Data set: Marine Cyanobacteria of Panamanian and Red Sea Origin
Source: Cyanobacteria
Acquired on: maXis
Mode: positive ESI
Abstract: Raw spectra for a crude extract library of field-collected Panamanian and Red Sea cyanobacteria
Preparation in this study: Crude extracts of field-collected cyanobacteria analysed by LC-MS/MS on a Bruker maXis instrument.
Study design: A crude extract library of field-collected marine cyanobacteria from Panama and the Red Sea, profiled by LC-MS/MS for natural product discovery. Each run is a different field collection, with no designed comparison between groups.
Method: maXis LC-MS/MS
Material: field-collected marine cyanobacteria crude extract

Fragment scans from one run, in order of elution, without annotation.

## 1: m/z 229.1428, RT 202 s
[m=98.974 h=5, m=118.942 h=6, m=121.016 h=8, m=145.006 h=13, m=163.015 h=28, m=176.987 h=9, m=181.031 h=12, m=184.969 h=7, m=186.036 h=12, m=191.013 h=8, m=208.965 h=7, m=209.147 h=9, m=226.978 h=6, m=227.109 h=7, m=229.140 h=100]

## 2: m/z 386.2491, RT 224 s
[m=128.071 h=8, m=156.135 h=7, m=178.118 h=12, m=205.131 h=100, m=206.132 h=15]

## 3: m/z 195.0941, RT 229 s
[m=123.043 h=5, m=149.061 h=4, m=151.058 h=5, m=155.974 h=7, m=177.056 h=4, m=177.097 h=5, m=193.153 h=5, m=195.092 h=100]

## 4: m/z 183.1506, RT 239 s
[m=75.953 h=7, m=101.019 h=8, m=102.998 h=6, m=107.086 h=6, m=121.008 h=17, m=126.013 h=6, m=139.023 h=11, m=144.029 h=5, m=145.006 h=12, m=156.138 h=100, m=157.141 h=10, m=163.017 h=26, m=174.969 h=9, m=181.027 h=8, m=183.150 h=43]

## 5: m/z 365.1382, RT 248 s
[m=156.137 h=22, m=163.114 h=4, m=178.124 h=4, m=182.190 h=100, m=183.095 h=4, m=183.149 h=34, m=183.194 h=16, m=184.151 h=5, m=185.114 h=23, m=205.132 h=7, m=255.113 h=4, m=322.930 h=4, m=362.203 h=4, m=365.136 h=7]

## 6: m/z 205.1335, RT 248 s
[m=60.032 h=3, m=97.064 h=2, m=98.973 h=2, m=101.014 h=2, m=102.990 h=2, m=106.995 h=3, m=117.964 h=3, m=139.098 h=3, m=145.008 h=7, m=146.086 h=2, m=149.020 h=2, m=151.033 h=3, m=157.046 h=4, m=158.002 h=3, m=163.017 h=18, m=178.120 h=45, m=179.126 h=6, m=180.126 h=4, m=181.033 h=3, m=187.113 h=4, m=196.131 h=6, m=205.131 h=100]

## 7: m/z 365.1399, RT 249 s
[m=139.142 h=5, m=143.090 h=6, m=156.137 h=56, m=181.081 h=4, m=182.153 h=8, m=182.191 h=64, m=182.914 h=5, m=183.149 h=100, m=183.193 h=13, m=184.151 h=10, m=185.113 h=21, m=195.125 h=7, m=205.128 h=17, m=220.999 h=5, m=245.094 h=5, m=247.041 h=5, m=274.088 h=6, m=307.115 h=4, m=340.290 h=6]

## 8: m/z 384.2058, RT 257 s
[m=156.137 h=8, m=178.118 h=19, m=183.148 h=20, m=196.129 h=4, m=205.131 h=100, m=206.133 h=5, m=373.218 h=5, m=384.203 h=29]

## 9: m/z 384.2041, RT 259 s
[m=156.138 h=8, m=166.095 h=6, m=178.124 h=9, m=183.150 h=14, m=203.102 h=4, m=205.131 h=100, m=223.144 h=4, m=254.029 h=6, m=267.094 h=6, m=360.178 h=6, m=382.160 h=4, m=384.203 h=14]

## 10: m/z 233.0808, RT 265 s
[m=106.069 h=5, m=121.009 h=9, m=145.010 h=15, m=163.017 h=11, m=173.958 h=10, m=185.049 h=9, m=186.036 h=8, m=211.099 h=7, m=221.236 h=8, m=231.060 h=9, m=233.079 h=100]

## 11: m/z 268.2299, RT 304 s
[m=108.080 h=33, m=156.048 h=36, m=180.137 h=29, m=190.974 h=38, m=207.091 h=31, m=208.977 h=37, m=211.169 h=23, m=235.128 h=34, m=249.105 h=56, m=250.221 h=100, m=251.127 h=35, m=253.140 h=23, m=266.176 h=35, m=266.216 h=37]

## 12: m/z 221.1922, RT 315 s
[m=91.055 h=3, m=109.102 h=4, m=110.975 h=5, m=119.105 h=4, m=121.065 h=7, m=122.073 h=13, m=135.082 h=7, m=136.089 h=19, m=137.095 h=10, m=149.026 h=6, m=149.095 h=4, m=150.098 h=4, m=151.108 h=7, m=157.009 h=3, m=161.094 h=9, m=161.129 h=4, m=162.091 h=4, m=164.119 h=3, m=177.055 h=3, m=177.128 h=5, m=179.108 h=8, m=192.147 h=4, m=193.094 h=4, m=195.122 h=4, m=205.158 h=4, m=205.183 h=5, m=219.138 h=6, m=221.190 h=100]

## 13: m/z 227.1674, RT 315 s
[m=95.092 h=5, m=107.086 h=5, m=111.080 h=6, m=125.094 h=5, m=139.986 h=5, m=140.004 h=5, m=153.091 h=10, m=163.148 h=5, m=169.047 h=4, m=171.110 h=5, m=177.130 h=5, m=207.104 h=11, m=209.121 h=7, m=209.153 h=100, m=210.157 h=7, m=225.148 h=11, m=227.166 h=12]

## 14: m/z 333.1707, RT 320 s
[m=95.091 h=7, m=109.064 h=7, m=139.076 h=7, m=144.961 h=7, m=147.083 h=7, m=148.079 h=4, m=163.109 h=6, m=173.062 h=7, m=175.072 h=5, m=180.965 h=7, m=183.079 h=7, m=203.105 h=12, m=213.089 h=5, m=220.029 h=7, m=225.110 h=7, m=240.915 h=10, m=273.087 h=6, m=273.140 h=5, m=275.082 h=6, m=277.107 h=6, m=298.108 h=7, m=331.151 h=11, m=331.187 h=9, m=333.167 h=100]

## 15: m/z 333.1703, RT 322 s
[m=130.075 h=4, m=148.085 h=3, m=149.058 h=4, m=170.037 h=4, m=175.031 h=3, m=203.115 h=4, m=214.994 h=4, m=217.085 h=4, m=233.114 h=3, m=237.143 h=5, m=291.098 h=3, m=291.195 h=4, m=293.087 h=7, m=308.893 h=3, m=314.106 h=4, m=317.206 h=3, m=331.152 h=3, m=331.185 h=4, m=331.226 h=4, m=333.167 h=100]

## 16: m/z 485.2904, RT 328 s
[m=107.087 h=32, m=158.084 h=35, m=159.081 h=30, m=182.079 h=46, m=207.137 h=26, m=213.171 h=24, m=227.142 h=24, m=227.178 h=22, m=237.147 h=21, m=245.103 h=24, m=261.109 h=80, m=263.085 h=21, m=285.165 h=31, m=303.170 h=31, m=317.183 h=24, m=319.250 h=37, m=320.247 h=32, m=337.253 h=39, m=359.236 h=29, m=383.249 h=22, m=412.281 h=100, m=413.279 h=74, m=414.289 h=23, m=430.296 h=86, m=448.308 h=34, m=466.310 h=90, m=467.316 h=31, m=468.316 h=38]

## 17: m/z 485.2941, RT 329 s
[m=161.127 h=31, m=187.149 h=20, m=199.147 h=46, m=212.128 h=25, m=227.145 h=26, m=245.119 h=29, m=261.108 h=72, m=263.164 h=22, m=291.197 h=22, m=292.190 h=24, m=295.254 h=23, m=305.175 h=34, m=337.252 h=41, m=393.110 h=35, m=412.284 h=69, m=413.263 h=70, m=414.285 h=19, m=430.293 h=32, m=433.147 h=27, m=434.095 h=26, m=439.141 h=20, m=448.308 h=44, m=464.506 h=33, m=466.308 h=100, m=467.327 h=78, m=467.787 h=22, m=468.311 h=19, m=483.230 h=21]

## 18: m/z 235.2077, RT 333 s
[m=107.086 h=12, m=109.060 h=5, m=121.066 h=8, m=121.092 h=11, m=122.070 h=11, m=123.077 h=7, m=124.082 h=7, m=134.097 h=6, m=136.118 h=8, m=161.094 h=7, m=177.092 h=5, m=179.104 h=11, m=187.034 h=8, m=191.150 h=5, m=192.075 h=9, m=192.150 h=5, m=217.096 h=7, m=219.134 h=5, m=233.108 h=9, m=233.157 h=12, m=233.194 h=29, m=235.204 h=100]

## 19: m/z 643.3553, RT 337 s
[m=277.103 h=6, m=289.937 h=7, m=317.171 h=5, m=333.168 h=100, m=334.170 h=15, m=335.179 h=16, m=336.178 h=12, m=337.103 h=11, m=338.106 h=6, m=369.136 h=7, m=387.184 h=8, m=406.252 h=8, m=444.039 h=8, m=498.262 h=7, m=504.263 h=6, m=599.306 h=5, m=641.036 h=11, m=641.315 h=5]

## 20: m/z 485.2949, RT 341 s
[m=157.099 h=11, m=158.079 h=13, m=189.159 h=8, m=209.132 h=10, m=213.163 h=9, m=217.164 h=12, m=224.127 h=8, m=227.143 h=15, m=227.177 h=11, m=231.170 h=9, m=242.211 h=8, m=296.216 h=9, m=319.247 h=24, m=337.252 h=38, m=397.993 h=8, m=412.285 h=62, m=413.271 h=23, m=414.284 h=13, m=424.860 h=8, m=430.296 h=21, m=431.305 h=15, m=448.303 h=35, m=449.309 h=9, m=456.244 h=8, m=466.315 h=100, m=467.318 h=17, m=470.290 h=22, m=485.291 h=15]

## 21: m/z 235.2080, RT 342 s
[m=93.073 h=8, m=107.085 h=7, m=109.101 h=7, m=116.049 h=7, m=119.086 h=9, m=121.066 h=10, m=121.093 h=5, m=122.076 h=6, m=123.081 h=10, m=128.064 h=10, m=129.071 h=5, m=135.082 h=12, m=141.064 h=8, m=146.067 h=12, m=147.078 h=6, m=151.118 h=5, m=160.089 h=6, m=161.062 h=5, m=162.100 h=9, m=166.059 h=7, m=177.128 h=6, m=193.160 h=7, m=204.179 h=7, m=217.090 h=6, m=218.164 h=9, m=219.142 h=6, m=233.193 h=10, m=235.205 h=100]

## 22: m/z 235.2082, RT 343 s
[m=105.071 h=7, m=121.096 h=14, m=122.072 h=5, m=123.081 h=10, m=135.085 h=5, m=136.089 h=17, m=137.094 h=15, m=140.106 h=10, m=147.080 h=8, m=150.102 h=5, m=151.106 h=4, m=160.088 h=5, m=175.066 h=6, m=175.121 h=7, m=177.126 h=6, m=179.071 h=5, m=181.055 h=7, m=192.171 h=7, m=194.953 h=4, m=209.111 h=6, m=219.135 h=10, m=233.105 h=6, m=233.147 h=10, m=233.193 h=5, m=235.207 h=100]

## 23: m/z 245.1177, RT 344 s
[m=107.049 h=7, m=132.994 h=6, m=160.016 h=5, m=183.145 h=5, m=185.127 h=5, m=190.098 h=5, m=223.026 h=9, m=241.043 h=7, m=245.115 h=100]

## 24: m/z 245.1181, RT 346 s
[m=107.050 h=5, m=114.059 h=7, m=132.993 h=10, m=135.122 h=8, m=140.954 h=8, m=145.005 h=11, m=147.083 h=6, m=161.096 h=7, m=162.947 h=8, m=163.014 h=5, m=164.027 h=6, m=165.165 h=7, m=166.180 h=8, m=169.020 h=6, m=172.089 h=7, m=173.093 h=6, m=178.134 h=6, m=191.103 h=8, m=193.099 h=11, m=195.034 h=7, m=205.013 h=5, m=208.074 h=7, m=223.025 h=9, m=226.131 h=8, m=245.114 h=100]

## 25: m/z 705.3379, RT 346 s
[m=107.049 h=9, m=163.111 h=22, m=260.899 h=6, m=261.079 h=34, m=262.084 h=10, m=277.059 h=6, m=279.088 h=54, m=280.095 h=9, m=297.100 h=39, m=298.100 h=7, m=357.091 h=20, m=375.097 h=36, m=393.112 h=27, m=413.158 h=9, m=427.152 h=12, m=431.185 h=10, m=463.131 h=11, m=483.206 h=100, m=484.206 h=28, m=485.206 h=11, m=487.139 h=9, m=503.166 h=7, m=505.146 h=23, m=541.168 h=20, m=597.230 h=27, m=598.229 h=7, m=635.280 h=8, m=653.288 h=24]

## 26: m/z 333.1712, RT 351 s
[m=105.035 h=2, m=127.058 h=3, m=131.107 h=3, m=147.086 h=2, m=147.114 h=4, m=149.061 h=9, m=170.107 h=3, m=211.099 h=3, m=230.084 h=3, m=237.107 h=2, m=277.113 h=3, m=280.953 h=3, m=291.124 h=2, m=293.089 h=2, m=315.198 h=2, m=331.176 h=2, m=333.168 h=100]

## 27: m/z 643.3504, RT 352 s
[m=149.060 h=5, m=297.099 h=5, m=333.167 h=100, m=334.169 h=20, m=335.180 h=9, m=337.106 h=16, m=337.159 h=5, m=338.106 h=6, m=349.169 h=4, m=351.276 h=4]

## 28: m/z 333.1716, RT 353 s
[m=105.029 h=4, m=147.081 h=2, m=149.060 h=6, m=152.815 h=2, m=163.112 h=3, m=198.994 h=4, m=205.081 h=2, m=211.097 h=2, m=223.032 h=2, m=245.032 h=2, m=253.069 h=2, m=269.064 h=3, m=275.112 h=2, m=277.121 h=1, m=285.093 h=1, m=293.100 h=2, m=331.208 h=4, m=331.306 h=2, m=333.167 h=100]

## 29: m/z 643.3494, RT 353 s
[m=149.055 h=7, m=241.079 h=5, m=257.148 h=6, m=277.106 h=10, m=332.252 h=6, m=333.166 h=100, m=334.169 h=23, m=334.227 h=6, m=335.182 h=14, m=337.105 h=38, m=337.194 h=4, m=349.144 h=7, m=351.176 h=7, m=355.144 h=4]

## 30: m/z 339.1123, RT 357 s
[m=150.089 h=4, m=305.220 h=4, m=337.106 h=100, m=337.197 h=15]
